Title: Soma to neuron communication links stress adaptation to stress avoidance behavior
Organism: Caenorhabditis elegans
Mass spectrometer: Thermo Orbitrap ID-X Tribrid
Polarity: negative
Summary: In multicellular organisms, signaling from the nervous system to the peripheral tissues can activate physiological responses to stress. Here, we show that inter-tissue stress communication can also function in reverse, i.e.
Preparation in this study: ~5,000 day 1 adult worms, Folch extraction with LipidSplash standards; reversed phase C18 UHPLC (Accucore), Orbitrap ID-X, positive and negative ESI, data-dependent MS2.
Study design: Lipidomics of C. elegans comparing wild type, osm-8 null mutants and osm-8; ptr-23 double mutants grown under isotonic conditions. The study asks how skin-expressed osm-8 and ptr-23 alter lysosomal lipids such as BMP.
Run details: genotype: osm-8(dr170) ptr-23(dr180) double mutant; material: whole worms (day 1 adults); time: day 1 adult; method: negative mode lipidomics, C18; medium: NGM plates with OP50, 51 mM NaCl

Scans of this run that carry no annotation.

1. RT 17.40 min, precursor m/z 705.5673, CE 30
mz:
84.388, 91.600, 155.778, 184.097
height:
909, 1000, 867, 920

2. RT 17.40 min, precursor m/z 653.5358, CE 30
mz:
96.011, 179.982, 209.192, 364.357, 365.362, 369.338, 412.386, 417.817, 424.379, 592.568, 593.571
height:
92, 100, 109, 157, 224, 260, 114, 109, 180, 120, 1000

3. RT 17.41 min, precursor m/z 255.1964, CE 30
mz:
255.086, 255.123, 255.162, 255.198, 255.233, 255.259
height:
7, 9, 12, 87, 1000, 18

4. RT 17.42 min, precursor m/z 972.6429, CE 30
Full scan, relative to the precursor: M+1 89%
mz:
101.934, 141.017, 142.021, 158.975, 159.067, 168.044, 186.236, 286.049, 777.391, 815.669, 816.665
height:
78, 1000, 110, 867, 104, 158, 78, 81, 78, 143, 497

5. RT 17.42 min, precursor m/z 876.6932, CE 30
mz:
139.153, 168.044, 593.067, 802.651, 803.669, 816.666
height:
284, 429, 338, 836, 376, 1000

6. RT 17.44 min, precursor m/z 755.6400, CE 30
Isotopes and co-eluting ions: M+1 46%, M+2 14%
mz:
158.975, 163.889, 256.950, 295.264
height:
744, 693, 785, 1000

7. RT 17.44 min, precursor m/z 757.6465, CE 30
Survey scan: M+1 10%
mz:
89.063, 243.014, 263.658, 281.250
height:
388, 441, 461, 1000

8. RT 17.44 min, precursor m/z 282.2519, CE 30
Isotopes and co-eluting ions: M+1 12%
mz:
57.035, 70.185, 94.827, 145.731, 149.944, 282.252
height:
73, 82, 61, 76, 60, 1000

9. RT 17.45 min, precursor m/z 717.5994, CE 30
mz:
212.907, 255.233, 269.249, 572.582
height:
396, 510, 1000, 427

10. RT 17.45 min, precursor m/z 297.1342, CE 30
mz:
159.932, 297.135
height:
859, 1000

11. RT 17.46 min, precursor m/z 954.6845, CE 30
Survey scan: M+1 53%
mz:
141.017, 418.475, 443.254, 632.605, 650.605, 812.664, 834.642, 868.538
height:
1000, 107, 112, 140, 170, 450, 249, 129

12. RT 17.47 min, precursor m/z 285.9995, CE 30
mz:
59.014, 161.115
height:
1000, 172

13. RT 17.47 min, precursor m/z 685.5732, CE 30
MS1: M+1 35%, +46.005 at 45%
mz:
123.696, 176.187, 292.912, 395.113
height:
1000, 916, 991, 992

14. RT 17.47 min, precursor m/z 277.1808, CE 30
mz:
50.764, 59.014, 117.321, 135.492, 143.487, 277.183
height:
170, 371, 185, 195, 193, 1000

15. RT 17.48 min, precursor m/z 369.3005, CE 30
mz:
59.014, 234.906, 325.877
height:
1000, 457, 499

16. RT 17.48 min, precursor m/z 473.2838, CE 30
mz:
59.014, 61.908, 87.009, 97.065, 219.156, 266.884, 327.355, 473.283
height:
254, 73, 77, 69, 76, 75, 76, 1000

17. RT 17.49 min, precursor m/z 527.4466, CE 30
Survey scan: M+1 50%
mz:
59.014, 137.066, 213.852, 527.447
height:
39, 33, 32, 1000

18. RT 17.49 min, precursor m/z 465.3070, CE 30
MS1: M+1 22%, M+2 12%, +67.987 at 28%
mz:
59.014, 61.988, 116.432, 123.177, 194.609, 405.287
height:
1000, 253, 128, 118, 116, 232

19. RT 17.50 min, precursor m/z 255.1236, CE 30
mz:
255.125, 255.160, 255.198, 255.233, 255.259
height:
9, 17, 88, 1000, 19

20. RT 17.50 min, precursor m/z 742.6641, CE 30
mz:
281.249, 295.264, 296.268, 464.316
height:
123, 1000, 97, 76

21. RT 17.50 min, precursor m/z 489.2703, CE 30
mz:
59.014, 87.009, 113.061, 137.130, 142.119, 235.916, 331.873, 489.277
height:
1000, 426, 412, 344, 359, 365, 391, 585

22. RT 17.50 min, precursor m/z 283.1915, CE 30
mz:
201.026
height:
1000

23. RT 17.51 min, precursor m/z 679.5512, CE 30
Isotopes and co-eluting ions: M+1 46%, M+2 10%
mz:
95.727, 158.976, 175.865
height:
852, 995, 1000

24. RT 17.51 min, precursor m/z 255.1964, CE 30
mz:
173.046, 255.198
height:
78, 1000

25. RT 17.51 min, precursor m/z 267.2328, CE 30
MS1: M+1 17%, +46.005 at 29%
mz:
267.197, 267.233
height:
50, 1000

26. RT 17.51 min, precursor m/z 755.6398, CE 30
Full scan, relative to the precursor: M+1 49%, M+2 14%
mz:
140.012, 281.251, 295.265, 296.268
height:
1000, 48, 86, 81

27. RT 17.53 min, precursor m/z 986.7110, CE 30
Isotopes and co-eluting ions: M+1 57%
mz:
119.034, 141.017, 174.915, 452.413, 844.692, 845.692, 866.676
height:
346, 988, 267, 1000, 918, 276, 714

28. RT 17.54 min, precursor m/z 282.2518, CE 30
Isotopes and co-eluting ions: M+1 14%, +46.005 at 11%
mz:
104.895, 201.027, 211.825, 282.253
height:
73, 138, 62, 1000

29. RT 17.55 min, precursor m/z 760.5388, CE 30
mz:
121.030, 140.012, 208.088, 241.217, 269.249, 311.297, 339.328, 661.440, 703.474, 760.539
height:
77, 34, 33, 330, 327, 105, 120, 33, 212, 1000

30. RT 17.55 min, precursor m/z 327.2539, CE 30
mz:
59.014, 230.798, 262.303, 327.256
height:
796, 242, 258, 1000

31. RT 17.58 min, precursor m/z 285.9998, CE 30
mz:
59.014, 67.821, 172.333
height:
1000, 204, 234

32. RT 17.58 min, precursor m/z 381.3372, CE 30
mz:
59.014, 72.985, 132.124, 217.004, 247.820, 381.335
height:
236, 181, 217, 369, 212, 1000

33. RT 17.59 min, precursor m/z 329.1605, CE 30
mz:
59.014, 87.009, 143.072, 311.226, 329.163
height:
1000, 299, 443, 276, 586

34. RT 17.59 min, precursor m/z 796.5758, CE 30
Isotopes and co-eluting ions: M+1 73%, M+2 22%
mz:
97.066, 100.934, 101.934, 158.975
height:
54, 1000, 41, 714

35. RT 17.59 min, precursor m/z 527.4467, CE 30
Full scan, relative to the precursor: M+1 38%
mz:
59.014, 61.988, 65.957, 159.967, 527.448
height:
51, 65, 50, 44, 1000

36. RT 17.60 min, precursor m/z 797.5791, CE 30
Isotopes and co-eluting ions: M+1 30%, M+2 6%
mz:
100.933, 101.934, 158.975, 159.067, 159.977, 279.234, 339.329
height:
1000, 168, 840, 75, 228, 195, 89

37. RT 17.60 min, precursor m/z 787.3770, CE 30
mz:
140.012, 148.953, 159.086, 295.266, 361.133, 362.136
height:
365, 60, 51, 91, 1000, 88

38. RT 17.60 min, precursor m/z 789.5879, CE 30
mz:
121.029, 140.012, 361.134, 362.136, 363.131, 502.862, 683.715
height:
469, 212, 1000, 581, 663, 97, 99

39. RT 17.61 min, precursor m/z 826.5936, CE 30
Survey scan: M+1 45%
mz:
295.264, 296.268, 466.333, 744.592, 745.597
height:
1000, 49, 80, 324, 60

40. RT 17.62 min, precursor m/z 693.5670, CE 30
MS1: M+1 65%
mz:
131.723, 139.253, 218.515, 226.646
height:
1000, 925, 797, 884

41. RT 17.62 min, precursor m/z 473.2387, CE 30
mz:
59.014, 65.038, 136.156, 138.027, 143.072, 355.751
height:
1000, 227, 226, 215, 212, 231

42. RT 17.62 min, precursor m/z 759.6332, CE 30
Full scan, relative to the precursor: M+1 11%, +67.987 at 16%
mz:
121.030, 218.062, 231.837, 637.596
height:
889, 239, 223, 1000

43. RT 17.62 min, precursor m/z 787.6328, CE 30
mz:
140.012, 159.086, 281.250, 282.253, 295.265, 361.132, 362.136, 787.632
height:
592, 40, 66, 58, 55, 1000, 181, 664

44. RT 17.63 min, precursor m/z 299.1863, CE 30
mz:
59.014, 72.067, 134.956, 217.002
height:
869, 217, 187, 1000

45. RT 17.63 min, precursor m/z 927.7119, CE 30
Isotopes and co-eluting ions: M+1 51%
mz:
100.934, 162.007, 228.741, 402.645
height:
1000, 691, 698, 858

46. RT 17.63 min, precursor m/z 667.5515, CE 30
mz:
100.933, 208.150, 255.233, 283.265, 352.243, 383.352, 426.396, 438.397, 546.177, 607.586
height:
300, 297, 975, 1000, 308, 593, 685, 363, 290, 745

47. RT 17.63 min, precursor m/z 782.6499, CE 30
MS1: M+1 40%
mz:
87.009, 112.986, 145.052, 178.064, 310.284, 383.783, 723.576
height:
485, 471, 518, 435, 1000, 422, 745

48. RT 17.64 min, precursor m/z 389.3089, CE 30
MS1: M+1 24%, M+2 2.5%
mz:
59.014
height:
1000

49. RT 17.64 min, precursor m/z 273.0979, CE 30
mz:
59.014, 87.009, 95.933, 101.055, 199.234, 213.077, 273.100
height:
1000, 286, 302, 341, 287, 764, 545

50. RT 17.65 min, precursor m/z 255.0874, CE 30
mz:
173.045
height:
1000

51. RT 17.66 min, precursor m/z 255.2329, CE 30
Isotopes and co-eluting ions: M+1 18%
mz:
173.046, 255.233
height:
9, 1000

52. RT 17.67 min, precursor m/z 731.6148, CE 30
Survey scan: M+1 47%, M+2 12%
mz:
245.933, 281.247, 282.253, 671.630
height:
278, 649, 678, 1000

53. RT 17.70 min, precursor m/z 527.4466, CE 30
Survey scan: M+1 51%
mz:
59.014, 66.030, 121.030, 527.448
height:
61, 53, 68, 1000

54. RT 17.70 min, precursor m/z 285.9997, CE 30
mz:
59.014, 85.024, 220.168
height:
1000, 254, 301

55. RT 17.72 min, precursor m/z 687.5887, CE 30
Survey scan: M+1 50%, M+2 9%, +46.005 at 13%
mz:
75.056, 137.640, 142.751, 151.506, 627.599
height:
523, 482, 528, 419, 1000

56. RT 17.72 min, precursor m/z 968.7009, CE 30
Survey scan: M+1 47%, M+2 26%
mz:
119.035, 141.017, 153.162, 179.056, 249.930, 281.247, 375.012, 646.611, 664.627, 826.674, 848.657
height:
94, 1000, 64, 83, 62, 64, 60, 122, 117, 457, 223

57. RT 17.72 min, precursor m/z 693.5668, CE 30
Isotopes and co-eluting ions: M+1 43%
mz:
273.089, 280.130, 467.720, 531.537
height:
884, 799, 1000, 905

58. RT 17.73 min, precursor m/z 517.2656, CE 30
mz:
59.014, 71.014, 99.045, 287.716
height:
1000, 556, 505, 615

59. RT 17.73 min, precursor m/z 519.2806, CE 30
mz:
59.014, 62.021, 401.101, 437.435
height:
599, 314, 316, 1000

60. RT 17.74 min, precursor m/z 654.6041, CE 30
mz:
86.024, 429.661, 594.581, 644.435
height:
142, 141, 1000, 148

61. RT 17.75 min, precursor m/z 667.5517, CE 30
mz:
223.207, 249.222, 321.316, 322.320, 338.343, 339.344, 364.358, 365.362, 575.560, 577.576, 606.584, 607.587, 608.590
height:
75, 60, 41, 40, 46, 46, 178, 201, 62, 109, 121, 1000, 51

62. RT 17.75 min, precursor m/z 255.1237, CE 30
mz:
82.933
height:
1000

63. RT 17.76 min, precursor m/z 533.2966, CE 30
mz:
59.014, 61.988, 62.050, 66.056, 192.033, 193.195, 437.437, 530.322
height:
528, 516, 375, 321, 401, 303, 1000, 296

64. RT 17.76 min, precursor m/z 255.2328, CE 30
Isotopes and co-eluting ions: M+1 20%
mz:
255.124, 255.163, 255.199, 255.233, 255.305
height:
7, 15, 66, 1000, 9

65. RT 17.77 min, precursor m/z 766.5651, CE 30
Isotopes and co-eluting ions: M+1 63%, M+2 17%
mz:
97.066, 100.934, 158.975, 159.066
height:
48, 1000, 691, 57

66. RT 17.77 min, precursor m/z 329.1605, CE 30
mz:
59.014, 87.009, 120.861, 143.073, 155.053, 164.963, 329.163
height:
1000, 423, 287, 410, 264, 320, 514

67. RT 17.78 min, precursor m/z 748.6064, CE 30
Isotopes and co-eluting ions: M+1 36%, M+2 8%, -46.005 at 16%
mz:
107.079, 141.017, 225.622, 398.231
height:
70, 1000, 65, 70

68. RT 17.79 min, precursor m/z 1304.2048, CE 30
mz:
146.016, 636.594, 637.599, 1148.091
height:
76, 1000, 656, 91

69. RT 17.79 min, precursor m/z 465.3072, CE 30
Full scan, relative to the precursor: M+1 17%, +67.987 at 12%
mz:
59.014, 61.988, 316.865, 405.289
height:
1000, 140, 136, 263

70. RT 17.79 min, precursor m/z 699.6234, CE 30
mz:
253.218, 254.222, 354.346, 395.371, 396.383, 397.386, 408.384, 409.387, 603.589, 637.598, 638.604, 639.607, 640.607
height:
65, 42, 50, 42, 107, 109, 40, 89, 47, 91, 174, 1000, 48

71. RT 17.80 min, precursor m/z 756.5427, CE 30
mz:
119.035, 148.953, 281.209, 281.249, 282.253, 295.265, 309.280, 492.343
height:
91, 149, 42, 1000, 47, 171, 417, 89

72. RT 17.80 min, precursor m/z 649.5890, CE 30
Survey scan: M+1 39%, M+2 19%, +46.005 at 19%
mz:
75.373, 88.762, 102.591, 110.271, 139.188, 207.629, 606.579
height:
672, 527, 629, 619, 611, 610, 1000

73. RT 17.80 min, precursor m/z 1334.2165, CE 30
mz:
482.137, 577.780, 636.593, 637.602
height:
55, 64, 1000, 119

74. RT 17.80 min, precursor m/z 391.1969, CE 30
mz:
50.917, 59.014, 239.217, 263.822
height:
179, 1000, 155, 181
